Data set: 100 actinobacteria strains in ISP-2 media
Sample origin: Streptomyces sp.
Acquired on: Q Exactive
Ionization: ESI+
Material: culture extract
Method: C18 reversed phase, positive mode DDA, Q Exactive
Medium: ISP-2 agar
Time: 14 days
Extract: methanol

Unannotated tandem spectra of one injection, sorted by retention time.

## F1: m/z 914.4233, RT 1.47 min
169.0974 20.29
230.1139 100.00
272.1241 15.03
285.1557 21.29
297.1564 33.47
301.1509 56.93
315.1661 14.01
325.1508 49.88
343.1620 34.81
396.1883 39.04
414.1983 23.39
424.2192 19.56
439.1939 14.32
470.1888 16.10
497.1999 28.98
515.2099 24.40
541.2246 16.83
558.2523 17.18
568.2369 31.57
569.2560 18.30
586.2449 40.11
586.2853 20.19
596.2677 15.48
614.2778 23.38
640.2958 30.30
657.3214 36.89
667.3077 54.20
685.3165 45.02

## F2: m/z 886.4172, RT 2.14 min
102.0552 2.21
195.1129 6.18
227.1029 6.88
278.1143 2.20
296.1245 4.93
296.1610 5.18
324.1558 27.27
329.1829 2.01
340.1867 4.27
341.1827 2.68
393.1783 2.13
409.2446 9.16
437.2399 16.86
454.2310 2.31
504.2076 2.17
522.2200 8.13
534.2563 4.01
551.2829 8.43
552.2645 2.55
569.2938 2.46
573.2892 6.30
608.3403 3.96
635.3051 5.47
652.3307 3.27
653.3149 11.66
654.3201 2.30
670.3415 100.00
671.3448 17.90

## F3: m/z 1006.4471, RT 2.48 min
141.1025 7.54
169.0975 16.16
216.0981 7.97
218.1137 6.39
235.1080 7.72
263.1032 17.32
284.1245 90.97
301.1511 7.35
378.1297 9.25
403.1977 20.75
431.1924 19.89
460.1823 6.29
478.1932 6.10
500.2146 8.69
528.2115 12.79
546.2201 100.00
547.2234 11.97
559.2875 7.73
615.2426 16.03
633.2535 17.97
650.2802 14.65
743.3024 7.97
761.3098 20.63
762.3091 6.23
832.3458 9.23
833.3403 6.29
850.3585 53.76
851.3599 9.08

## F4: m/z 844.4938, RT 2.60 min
116.0709 1.77
126.0552 5.32
129.1024 4.51
159.0916 2.30
169.1337 4.54
173.0923 15.28
187.1076 2.26
195.1130 11.24
197.1286 5.71
213.1235 1.72
227.1028 2.48
229.1551 1.91
266.1499 1.79
270.1451 31.30
294.1816 2.27
308.1967 4.25
351.2391 2.00
367.1981 100.00
368.2011 8.53
379.2345 17.46
407.2661 1.94
438.2354 2.60
450.3080 10.12
478.3029 19.76
479.3056 2.49
547.3619 4.03
575.3557 5.00
745.4261 5.23

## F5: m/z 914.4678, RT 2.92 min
116.0708 2.11
129.1023 2.09
167.0819 2.64
183.1496 2.06
184.1082 5.94
195.0765 3.15
201.1237 2.56
212.1033 69.73
213.1071 2.10
213.1236 12.85
226.1190 1.97
229.1183 2.36
229.1551 100.00
230.1138 1.74
230.1586 4.55
309.1562 2.68
326.1709 2.17
327.1666 3.74
343.1981 5.38
395.1941 2.26
413.2034 1.98
423.2254 4.95
440.2511 90.33
441.2529 7.34
571.2718 2.80
615.2889 3.56
651.3354 2.35
666.3472 1.69

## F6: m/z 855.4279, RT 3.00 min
116.0708 4.29
126.0551 4.78
167.0818 1.01
167.1181 2.03
187.1083 1.15
195.1131 8.14
207.1125 1.22
213.1237 45.41
214.1275 2.10
235.1078 1.42
310.1765 26.15
311.1802 1.90
350.1351 4.58
383.1718 1.07
407.2295 100.00
408.2327 12.67
429.1785 1.16
447.1884 5.18
518.2599 1.50
544.2397 1.81
546.2567 1.56
615.3167 1.30

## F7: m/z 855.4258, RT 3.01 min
116.0708 3.47
120.0809 1.50
126.0552 5.75
129.1023 1.15
167.0820 1.73
167.1180 1.34
185.0927 1.04
187.1077 1.15
195.1130 8.75
207.1130 1.40
213.1236 47.75
214.1272 2.62
229.1548 1.09
235.1080 1.44
310.1765 29.76
311.1791 2.21
350.1348 4.55
383.1716 1.08
407.2294 100.00
408.2326 12.67
429.1771 1.36
447.1879 6.49
518.2609 1.92
544.2413 2.02
546.2542 1.53
615.3135 1.10
643.3082 1.04

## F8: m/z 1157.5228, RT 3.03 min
213.0875 4.52
256.1449 11.00
266.1140 4.09
283.1400 10.96
284.1242 7.22
284.1396 28.66
341.1613 11.87
368.2289 4.86
381.1412 5.19
396.2245 12.19
398.1676 26.86
399.1690 3.83
410.1835 4.47
428.1933 11.50
466.2303 4.50
483.2566 7.34
494.2265 6.81
497.2152 5.90
511.2515 30.69
515.2241 5.63
550.2261 5.61
611.2568 4.24
612.2410 5.11
629.2684 8.48
630.2515 16.55
647.2793 100.00
648.2827 11.85
760.3628 9.67

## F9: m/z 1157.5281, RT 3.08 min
125.0710 3.63
213.0871 3.90
256.1442 13.92
283.1405 6.38
284.1393 23.89
341.1604 11.99
346.1366 3.69
353.1458 4.46
379.1974 3.75
381.1409 4.94
396.2247 9.83
398.1671 26.90
410.1827 6.00
428.1936 11.66
466.2302 6.72
483.2570 7.01
494.2247 6.10
497.2135 5.66
511.2518 29.08
515.2252 5.80
550.2269 4.88
608.3032 4.58
612.2427 4.21
629.2682 7.17
630.2512 19.96
647.2791 100.00
648.2820 13.46
760.3661 5.73

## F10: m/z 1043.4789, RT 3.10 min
125.0712 5.50
159.0921 4.03
169.0970 3.91
213.0871 6.29
228.1347 6.05
256.1446 18.12
266.1137 5.61
283.1404 13.82
284.1244 12.55
284.1398 49.93
341.1619 14.37
368.2298 5.44
381.1407 8.61
396.2246 20.65
398.1676 46.70
399.1695 4.69
410.1834 4.59
428.1933 11.93
436.1841 7.45
466.2296 6.29
483.2568 11.08
494.2249 9.89
511.2518 46.29
512.2552 5.07
515.2255 13.26
533.2360 100.00
534.2386 10.70
646.3199 9.83

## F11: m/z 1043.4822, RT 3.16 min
125.0710 7.06
159.0921 4.76
169.0974 5.22
213.0872 5.74
228.1347 5.83
245.1137 4.54
256.1447 17.52
266.1136 4.90
283.1407 10.05
284.1246 10.35
284.1398 47.73
341.1617 12.49
381.1402 8.94
396.2240 15.14
398.1675 50.59
410.1841 8.02
428.1933 13.40
436.1832 9.49
466.2303 8.75
483.2577 12.73
494.2249 11.11
497.2141 5.37
511.2516 50.78
512.2542 6.27
515.2244 11.11
533.2361 100.00
534.2383 11.38
646.3205 10.68

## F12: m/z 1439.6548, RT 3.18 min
109.1175 1.53
156.9427 1.86
189.1274 1.61
207.1414 1.65
225.2359 1.63
299.2713 1.71
397.1835 2.22
408.8962 1.80
440.2261 4.04
512.2108 15.60
533.2388 6.84
545.9689 1.70
655.8031 1.93
659.3448 2.04
704.0494 1.98
768.4130 1.93
772.9753 2.05
794.3466 2.19
879.4404 2.31
907.4243 2.58
928.4543 2.45
1044.5863 2.39
1108.6688 1.93
1287.5052 2.12
1352.6213 3.38
1421.6494 3.71
1439.6561 100.00
